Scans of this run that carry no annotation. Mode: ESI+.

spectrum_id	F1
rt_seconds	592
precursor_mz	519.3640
"Ion m/z","intensity"
"251.0475","100"
"519.3670","96"
"407.2395","54"
"307.1130","40"
"363.1837","17"
"295.1152","17"
"377.1896","16"
"364.1656","12"
"408.2446","12"
"189.1587","11"
"383.3047","11"
"421.2686","11"
"296.1341","9"
"350.3120","9"

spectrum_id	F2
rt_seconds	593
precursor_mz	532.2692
"Ion m/z","intensity"
"532.2723","100"
"239.1409","61"
"316.0826","51"
"476.2121","38"
"197.0970","28"
"363.1692","26"
"474.4258","25"
"182.0985","22"
"477.1971","22"
"353.0587","19"
"420.2473","19"
"495.5097","17"
"390.1840","17"
"251.0446","16"

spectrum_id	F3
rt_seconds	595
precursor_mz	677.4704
"Ion m/z","intensity"
"551.3286","100"
"677.4716","83"
"421.2709","80"
"453.2181","71"
"327.0795","48"
"565.3447","45"
"439.2034","42"
"563.5016","38"
"425.1867","35"
"675.4266","34"
"391.2563","30"
"309.1441","27"
"363.2665","26"
"317.1866","26"

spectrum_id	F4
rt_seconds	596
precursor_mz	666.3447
"Ion m/z","intensity"
"351.2686","100"
"666.3434","39"
"352.2702","20"
"499.3547","14"
"356.1116","12"
"404.1223","8"
"219.1780","7"
"610.2814","6"
"357.1153","6"
"189.1252","6"
"247.2033","6"
"612.2933","5"
"307.1783","5"
"553.3699","5"

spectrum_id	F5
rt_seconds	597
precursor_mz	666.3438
"Ion m/z","intensity"
"351.2667","100"
"356.1090","38"
"666.3430","37"
"352.2655","25"
"610.2769","20"
"664.4735","15"
"439.2053","14"
"219.1781","14"
"484.3718","11"
"316.0797","10"
"499.4146","10"
"353.2765","10"
"649.4374","9"
"495.2661","9"

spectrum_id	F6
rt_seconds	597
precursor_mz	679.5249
"Ion m/z","intensity"
"391.2577","100"
"465.3296","39"
"551.3315","36"
"679.5201","36"
"453.2223","33"
"595.4727","32"
"409.2682","30"
"552.3284","26"
"521.3920","24"
"677.4802","22"
"484.3567","22"
"565.3384","22"
"437.3385","19"
"279.1373","18"

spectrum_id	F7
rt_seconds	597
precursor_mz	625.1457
"Ion m/z","intensity"
"402.0984","100"
"458.1652","48"
"349.1487","24"
"265.1068","15"
"350.1570","15"
"403.1041","14"
"307.1510","14"
"459.1657","13"
"251.0949","13"
"460.1635","13"
"381.1483","12"
"334.1266","12"
"308.1647","11"
"346.0401","10"

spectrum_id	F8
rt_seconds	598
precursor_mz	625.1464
"Ion m/z","intensity"
"402.0994","100"
"458.1597","70"
"251.0899","49"
"403.1020","43"
"308.1565","37"
"459.1730","18"
"306.1475","17"
"350.1551","16"
"346.0367","14"
"349.1675","14"
"382.1461","13"
"623.5179","13"
"460.1721","11"
"622.0244","9"

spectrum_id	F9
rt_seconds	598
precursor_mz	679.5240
"Ion m/z","intensity"
"391.2603","100"
"679.5272","40"
"595.4699","32"
"677.4683","31"
"551.3253","21"
"521.3883","21"
"279.1350","20"
"251.1360","19"
"410.2766","18"
"392.2577","18"
"327.0824","18"
"565.3447","18"
"307.2022","18"
"440.2059","17"

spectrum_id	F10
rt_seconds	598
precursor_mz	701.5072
"Ion m/z","intensity"
"701.5052","100"
"699.4529","69"
"355.0726","30"
"589.3823","26"
"459.3190","21"
"509.4565","13"
"510.4706","11"
"225.0426","10"
"359.0230","9"
"590.3770","9"
"167.0975","8"
"360.0257","8"
"466.3490","8"
"371.1441","7"

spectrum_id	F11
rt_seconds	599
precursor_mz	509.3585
"Ion m/z","intensity"
"509.3630","100"
"397.2466","22"
"310.3063","13"
"248.9593","10"
"191.1834","10"
"205.1815","8"
"343.1292","8"
"185.1260","6"
"282.2795","6"
"453.2898","6"
"211.1555","6"
"311.0855","6"
"356.1576","6"
"399.2966","6"

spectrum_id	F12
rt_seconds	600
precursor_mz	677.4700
"Ion m/z","intensity"
"335.1967","100"
"677.4702","76"
"551.3233","56"
"595.4693","44"
"391.2577","41"
"336.1986","37"
"465.3316","27"
"453.2169","21"
"674.5031","19"
"568.3989","17"
"535.4772","16"
"580.3567","15"
"353.2165","14"
"392.2654","13"

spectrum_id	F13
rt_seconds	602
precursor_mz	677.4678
"Ion m/z","intensity"
"551.3269","100"
"677.4634","47"
"335.1967","45"
"535.4667","39"
"327.0750","29"
"453.2172","28"
"391.2606","25"
"465.3183","23"
"300.3006","21"
"203.1863","21"
"512.1766","18"
"552.3345","18"
"566.3508","18"
"279.2043","18"

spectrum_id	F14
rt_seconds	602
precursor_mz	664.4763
"Ion m/z","intensity"
"552.3516","100"
"664.4715","89"
"440.2323","55"
"352.2651","39"
"493.3283","36"
"492.3316","31"
"662.4613","28"
"380.2225","27"
"219.1805","27"
"187.0753","25"
"278.1432","25"
"257.2204","24"
"495.2605","24"
"549.4915","23"

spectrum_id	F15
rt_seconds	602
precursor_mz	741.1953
"Ion m/z","intensity"
"739.4546","100"
"239.0562","97"
"415.0320","44"
"299.0614","33"
"239.0914","29"
"678.4835","29"
"721.5351","27"
"679.4718","26"
"262.2605","26"
"680.4700","24"
"319.2309","24"
"417.0347","23"
"206.0199","23"
"344.9786","22"

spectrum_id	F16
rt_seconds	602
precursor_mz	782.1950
"Ion m/z","intensity"
"356.0717","100"
"355.0715","75"
"357.0706","74"
"361.0284","73"
"299.0638","67"
"358.0666","52"
"432.0832","50"
"720.5133","41"
"705.5450","38"
"719.5261","36"
"342.0138","29"
"359.0575","28"
"360.0367","27"
"374.0920","27"

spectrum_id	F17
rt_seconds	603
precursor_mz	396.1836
"Ion m/z","intensity"
"394.3503","100"
"199.9626","43"
"200.9696","12"
"322.2607","11"
"312.3369","10"
"316.2643","9"
"326.3594","9"
"288.0496","8"
"201.9577","8"
"166.9871","8"
"336.2608","7"
"396.1864","7"
"266.1942","7"
"240.0955","7"

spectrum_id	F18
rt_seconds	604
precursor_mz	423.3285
"Ion m/z","intensity"
"423.3277","100"
"237.1283","47"
"293.1935","44"
"223.1206","41"
"335.2419","36"
"311.2025","16"
"238.1394","11"
"336.2404","11"
"195.0907","11"
"181.0671","10"
"421.2097","9"
"405.3124","9"
"217.1564","8"
"176.1603","8"

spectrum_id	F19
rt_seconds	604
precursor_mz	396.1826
"Ion m/z","intensity"
"199.9640","100"
"394.3445","97"
"187.0703","14"
"323.2644","14"
"220.0253","13"
"296.2452","11"
"393.2062","10"
"211.1488","10"
"362.3375","10"
"241.0439","10"
"248.9387","10"
"166.9872","9"
"223.1462","9"
"200.9639","9"

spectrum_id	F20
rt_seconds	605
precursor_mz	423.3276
"Ion m/z","intensity"
"423.3297","100"
"335.2391","42"
"181.0706","20"
"336.2400","20"
"293.1939","19"
"237.1418","13"
"195.0855","12"
"350.2534","12"
"257.1317","9"
"311.2026","9"
"207.1633","8"
"257.2211","8"
"261.2168","7"
"349.2539","7"

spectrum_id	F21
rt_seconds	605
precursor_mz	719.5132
"Ion m/z","intensity"
"195.0039","100"
"267.0865","75"
"593.3741","45"
"719.5046","38"
"285.0990","34"
"523.4736","33"
"453.2245","25"
"221.0791","24"
"594.3801","20"
"467.2365","18"
"327.0782","17"
"332.1456","16"
"203.0711","15"
"579.3465","14"

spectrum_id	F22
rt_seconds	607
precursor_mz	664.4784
"Ion m/z","intensity"
"664.4764","100"
"552.3544","73"
"662.4953","42"
"303.2289","34"
"257.2252","22"
"553.3588","16"
"492.3367","11"
"245.0885","10"
"258.2248","9"
"550.3728","8"
"493.3335","8"
"436.2766","7"
"261.1643","7"
"278.1384","7"

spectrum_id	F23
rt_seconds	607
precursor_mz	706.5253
"Ion m/z","intensity"
"706.5262","100"
"594.3998","69"
"482.2750","24"
"563.5001","13"
"370.1556","12"
"704.5046","10"
"355.0816","10"
"595.4249","10"
"260.1241","10"
"418.2629","9"
"595.3870","8"
"550.4120","8"
"306.1335","8"
"262.1375","8"

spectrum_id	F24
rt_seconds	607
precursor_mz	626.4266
"Ion m/z","intensity"
"626.4268","100"
"239.0572","29"
"221.0489","17"
"331.1277","14"
"327.1735","10"
"295.1168","9"
"240.0612","8"
"193.0504","8"
"269.1395","8"
"271.1085","8"
"189.0882","7"
"606.3990","7"
"175.1400","7"
"233.1177","7"

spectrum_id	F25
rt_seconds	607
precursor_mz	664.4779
"Ion m/z","intensity"
"664.4808","100"
"662.4919","60"
"552.3510","59"
"257.2249","49"
"219.1745","28"
"260.1299","25"
"436.2709","23"
"495.2693","23"
"506.3450","20"
"201.1654","19"
"207.1413","18"
"380.2034","16"
"245.0940","15"
"661.5050","15"

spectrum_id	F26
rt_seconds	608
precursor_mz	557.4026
"Ion m/z","intensity"
"501.3401","100"
"557.4080","54"
"502.3336","46"
"351.2323","42"
"372.2081","26"
"192.1421","20"
"539.3818","18"
"247.2032","17"
"445.2705","16"
"231.1802","14"
"233.1575","14"
"173.1298","12"
"211.1458","11"
"346.9726","11"

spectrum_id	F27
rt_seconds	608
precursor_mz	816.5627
"Ion m/z","intensity"
"816.5627","100"
"283.1176","24"
"814.5391","18"
"756.5349","13"
"815.0388","12"
"293.1658","9"
"283.2631","8"
"281.1025","7"
"380.1666","7"
"237.1152","6"
"757.5311","6"
"343.1363","6"
"362.1656","6"
"363.1712","5"

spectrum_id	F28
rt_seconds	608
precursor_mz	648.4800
"Ion m/z","intensity"
"177.0908","100"
"378.2277","48"
"337.2362","44"
"190.1264","33"
"379.2285","30"
"309.2043","30"
"265.1772","28"
"304.1530","24"
"286.1432","24"
"490.3538","23"
"193.1200","20"
"648.4840","18"
"178.0916","16"
"434.2867","16"

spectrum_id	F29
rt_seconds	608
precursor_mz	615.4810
"Ion m/z","intensity"
"177.0881","100"
"337.2356","62"
"193.1195","47"
"469.3544","23"
"309.2020","23"
"310.2086","19"
"178.0906","13"
"265.1775","12"
"353.2781","11"
"497.3772","11"
"273.1393","10"
"241.0718","9"
"197.0887","8"
"194.1322","8"

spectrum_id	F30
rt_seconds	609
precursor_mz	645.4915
"Ion m/z","intensity"
"177.0892","100"
"265.1855","44"
"337.2372","43"
"193.1180","41"
"309.2024","38"
"378.2277","35"
"304.1545","34"
"469.3422","26"
"286.1470","23"
"188.1041","19"
"245.1184","17"
"258.1502","17"
"310.2033","17"
"201.0301","16"

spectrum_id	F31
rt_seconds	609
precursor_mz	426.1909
"Ion m/z","intensity"
"356.1152","100"
"426.1875","89"
"314.0718","70"
"370.1287","23"
"424.3164","22"
"237.1223","21"
"189.1515","20"
"208.1032","18"
"330.1053","18"
"281.2628","17"
"357.1069","17"
"225.1109","17"
"191.1120","16"
"258.9576","16"

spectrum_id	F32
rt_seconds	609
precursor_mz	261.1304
"Ion m/z","intensity"
"261.1324","100"
"209.8995","19"
"169.0906","17"
"184.1019","16"
"190.0598","14"
"174.0661","5"

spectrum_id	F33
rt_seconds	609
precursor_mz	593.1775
"Ion m/z","intensity"
"426.1915","100"
"427.1930","25"
"428.1889","14"
"356.1122","9"
"314.0674","6"
"370.1291","6"

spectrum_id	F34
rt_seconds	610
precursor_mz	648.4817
"Ion m/z","intensity"
"378.2262","100"
"646.2487","94"
"286.1464","55"
"406.2208","39"
"322.1640","26"
"226.1265","25"
"304.1544","20"
"190.1216","17"
"360.2241","16"
"350.1597","15"
"309.2000","15"
"379.2290","14"
"177.0890","14"
"469.3428","13"

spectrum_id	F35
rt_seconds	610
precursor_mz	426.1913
"Ion m/z","intensity"
"424.3159","100"
"426.1883","62"
"356.1119","46"
"368.2514","31"
"314.0663","30"
"300.0524","24"
"189.1252","23"
"247.1146","20"
"341.2739","20"
"312.2415","17"
"424.3858","15"
"197.1553","15"
"370.1202","15"
"277.1639","14"

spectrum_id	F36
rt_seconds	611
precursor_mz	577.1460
"Ion m/z","intensity"
"410.1606","100"
"243.1746","32"
"187.1120","32"
"411.1626","22"
"354.0968","17"
"382.1653","11"
"215.1807","11"
"261.1307","9"
"412.1628","9"
"577.1440","8"
"244.1765","8"
"188.1168","6"

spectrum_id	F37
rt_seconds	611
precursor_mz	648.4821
"Ion m/z","intensity"
"286.1428","100"
"190.1195","68"
"646.2556","67"
"378.2263","56"
"304.1516","46"
"490.3504","42"
"406.2213","36"
"322.1650","31"
"350.1646","29"
"303.2302","27"
"379.2322","22"
"257.2273","20"
"245.1208","17"
"462.2802","17"

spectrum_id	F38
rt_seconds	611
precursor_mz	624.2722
"Ion m/z","intensity"
"624.2766","100"
"568.2047","61"
"569.2059","34"
"361.1388","31"
"417.1980","29"
"622.0301","25"
"570.2003","23"
"512.1371","22"
"221.0492","21"
"345.1571","20"
"303.2394","18"
"305.0705","13"
"258.2339","11"
"418.2108","10"

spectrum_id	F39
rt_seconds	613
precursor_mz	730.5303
"Ion m/z","intensity"
"730.5240","100"
"239.0912","29"
"237.0764","19"
"728.5067","17"
"340.2151","14"
"593.3683","11"
"195.1035","10"
"221.0792","10"
"247.1589","8"
"261.0775","7"
"281.1113","7"
"429.2763","7"
"228.0845","7"
"200.0890","6"

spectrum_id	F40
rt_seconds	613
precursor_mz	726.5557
"Ion m/z","intensity"
"246.1474","100"
"228.0860","86"
"340.2132","77"
"242.1030","59"
"244.1334","58"
"452.3415","58"
"336.1505","54"
"290.1422","53"
"554.4000","47"
"255.0866","46"
"470.3465","45"
"211.0609","39"
"666.5319","32"
"316.1175","31"

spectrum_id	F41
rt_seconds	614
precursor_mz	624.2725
"Ion m/z","intensity"
"624.2736","100"
"568.2094","71"
"512.1495","28"
"361.1399","20"
"569.2145","19"
"417.1980","12"
"345.1648","12"
"570.2076","9"
"513.1529","9"
"380.0560","7"
"305.0799","5"
"362.0435","5"
"362.1443","4"
"289.0992","4"

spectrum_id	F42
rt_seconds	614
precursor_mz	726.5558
"Ion m/z","intensity"
"340.2120","100"
"336.1465","95"
"228.0863","69"
"244.1310","68"
"290.1395","49"
"554.4135","43"
"211.0619","42"
"666.5348","39"
"442.2796","36"
"239.0925","33"
"318.1314","29"
"200.0983","26"
"322.2037","26"
"337.1527","25"

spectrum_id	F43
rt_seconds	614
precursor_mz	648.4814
"Ion m/z","intensity"
"646.2577","100"
"286.1446","26"
"378.2268","20"
"322.1645","19"
"190.1211","14"
"304.1542","13"
"648.4792","12"
"245.1129","10"
"305.1584","10"
"406.2217","8"
"276.1678","7"
"193.1261","7"
"287.1452","7"
"217.1238","6"

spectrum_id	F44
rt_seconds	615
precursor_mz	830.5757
"Ion m/z","intensity"
"830.5744","100"
"828.5602","14"
"770.5458","12"
"771.5548","9"
"335.1673","7"
"827.6082","6"
"718.4463","6"
"334.1636","5"
"352.1762","5"
"749.0247","4"
"769.5242","4"
"719.4937","4"
"196.1044","3"
"505.3687","3"

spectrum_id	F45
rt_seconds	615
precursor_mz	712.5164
"Ion m/z","intensity"
"523.4684","100"
"524.4749","37"
"424.2669","19"
"299.2575","12"
"525.4821","7"
"692.5078","7"
"283.1157","6"
"300.2604","6"
"709.5527","5"
"395.2854","5"
"312.1436","5"
"356.1119","5"
"649.5369","5"
"335.9169","4"

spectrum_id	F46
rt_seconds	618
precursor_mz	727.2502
"Ion m/z","intensity"
"560.2646","100"
"561.2687","33"
"294.1364","17"
"562.2670","14"
"356.1132","9"
"391.2824","7"
"239.0888","5"

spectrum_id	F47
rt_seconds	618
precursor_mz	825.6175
"Ion m/z","intensity"
"334.1671","100"
"352.1758","80"
"306.1676","48"
"335.1673","45"
"350.1543","26"
"353.1759","25"
"332.1495","21"
"307.1757","16"
"298.1443","13"
"295.1198","13"
"821.5331","12"
"370.1847","11"
"336.1736","10"
"276.1830","10"

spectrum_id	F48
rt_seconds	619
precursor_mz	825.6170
"Ion m/z","intensity"
"334.1654","100"
"352.1755","86"
"306.1706","29"
"288.1578","22"
"353.1838","21"
"335.1661","18"
"332.1493","17"
"316.1526","8"
"254.1030","7"
"317.1688","7"
"825.6099","7"
"350.1604","6"
"307.1611","5"
"770.5786","5"

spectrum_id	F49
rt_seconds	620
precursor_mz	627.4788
"Ion m/z","intensity"
"213.0752","100"
"177.0897","36"
"193.0527","25"
"624.2735","25"
"356.0636","25"
"625.4379","22"
"513.1423","21"
"264.1761","20"
"439.1971","19"
"195.0680","18"
"355.0938","17"
"181.0429","16"
"193.1288","16"
"342.2964","16"

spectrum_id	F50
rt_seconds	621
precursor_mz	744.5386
"Ion m/z","intensity"
"744.5363","100"
"742.5221","29"
"572.3994","13"
"309.1532","13"
"684.5185","11"
"741.4957","10"
"308.1455","9"
"632.4160","6"
"427.1524","6"
"323.2179","6"
"685.5214","5"
"577.1470","5"
"253.1311","4"
"269.1163","4"

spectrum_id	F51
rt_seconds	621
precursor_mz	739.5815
"Ion m/z","intensity"
"308.1497","100"
"306.1327","23"
"290.1368","18"
"288.1228","15"
"719.5156","15"
"262.1491","13"
"309.1489","13"
"280.1588","13"
"234.1481","10"
"251.0951","10"
"269.0979","10"
"244.1323","9"
"720.5233","8"
"678.4719","7"

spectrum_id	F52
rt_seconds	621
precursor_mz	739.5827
"Ion m/z","intensity"
"308.1484","100"
"290.1374","26"
"306.1332","24"
"309.1556","15"
"280.1573","14"
"262.1443","12"
"234.1530","11"
"326.1627","11"
"244.1346","10"
"719.5149","9"
"251.0913","9"
"310.1571","9"
"216.1406","7"
"737.4656","6"

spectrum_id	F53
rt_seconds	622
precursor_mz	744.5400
"Ion m/z","intensity"
"744.5364","100"
"684.5173","14"
"742.5185","14"
"411.1672","12"
"308.1483","10"
"309.1511","8"
"685.5228","6"
"253.1061","6"
"572.3990","5"
"577.1469","4"
"578.1459","4"
"412.1743","4"
"632.4193","4"
"251.0919","4"

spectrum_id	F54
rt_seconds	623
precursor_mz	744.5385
"Ion m/z","intensity"
"744.5385","100"
"684.5135","16"
"308.1492","13"
"742.5245","7"
"632.4114","7"
"309.1535","6"
"685.5203","6"
"572.4006","5"
"741.4953","4"
"577.1425","4"
"251.0935","4"
"253.1041","4"
"411.1721","3"
"573.3967","3"

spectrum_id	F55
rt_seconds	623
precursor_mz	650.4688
"Ion m/z","intensity"
"647.4504","100"
"587.4299","38"
"650.4745","35"
"589.4468","35"
"213.0740","34"
"648.4625","33"
"474.3049","29"
"535.3257","25"
"211.0600","23"
"536.3303","22"
"475.3005","21"
"476.3075","17"
"588.4353","13"
"504.2056","13"

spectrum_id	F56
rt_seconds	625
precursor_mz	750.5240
"Ion m/z","intensity"
"691.4878","100"
"748.5383","84"
"747.4951","81"
"251.0887","66"
"692.4849","59"
"748.4948","57"
"746.5400","41"
"750.5256","41"
"733.5341","25"
"528.1980","24"
"689.5129","22"
"565.3459","21"
"593.3772","20"
"637.3881","16"

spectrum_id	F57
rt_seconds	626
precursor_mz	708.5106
"Ion m/z","intensity"
"523.4713","100"
"565.3416","99"
"691.4846","93"
"692.4794","61"
"594.3996","48"
"566.3391","40"
"706.5299","40"
"327.0756","29"
"453.2207","28"
"439.2031","22"
"419.2948","21"
"580.3497","19"
"250.1434","17"
"693.4817","17"

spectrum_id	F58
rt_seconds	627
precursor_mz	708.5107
"Ion m/z","intensity"
"691.4839","100"
"692.4909","70"
"523.4678","56"
"565.3374","30"
"706.5220","25"
"439.2031","24"
"566.3492","22"
"579.3632","21"
"689.4677","21"
"327.0748","17"
"453.2198","16"
"580.3572","11"
"440.2159","10"
"373.0840","10"

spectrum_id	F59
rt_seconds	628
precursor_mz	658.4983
"Ion m/z","intensity"
"658.4997","100"
"656.4887","40"
"546.3748","22"
"544.3604","21"
"225.0753","8"
"548.3818","5"
"191.1297","3"
"656.6037","3"
"227.0883","3"
"311.1570","3"
"267.1286","3"
"545.3661","3"
"201.0363","3"
"282.1250","3"

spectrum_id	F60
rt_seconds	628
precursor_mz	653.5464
"Ion m/z","intensity"
"264.1222","100"
"262.1060","35"
"220.0977","35"
"218.1158","23"
"282.1326","20"
"192.1372","18"
"380.3193","14"
"190.1203","14"
"280.1183","13"
"544.3598","12"
"545.3591","11"
"263.1087","11"
"265.1259","10"
"225.0746","9"

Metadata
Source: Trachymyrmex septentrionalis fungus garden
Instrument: maXis
Sample: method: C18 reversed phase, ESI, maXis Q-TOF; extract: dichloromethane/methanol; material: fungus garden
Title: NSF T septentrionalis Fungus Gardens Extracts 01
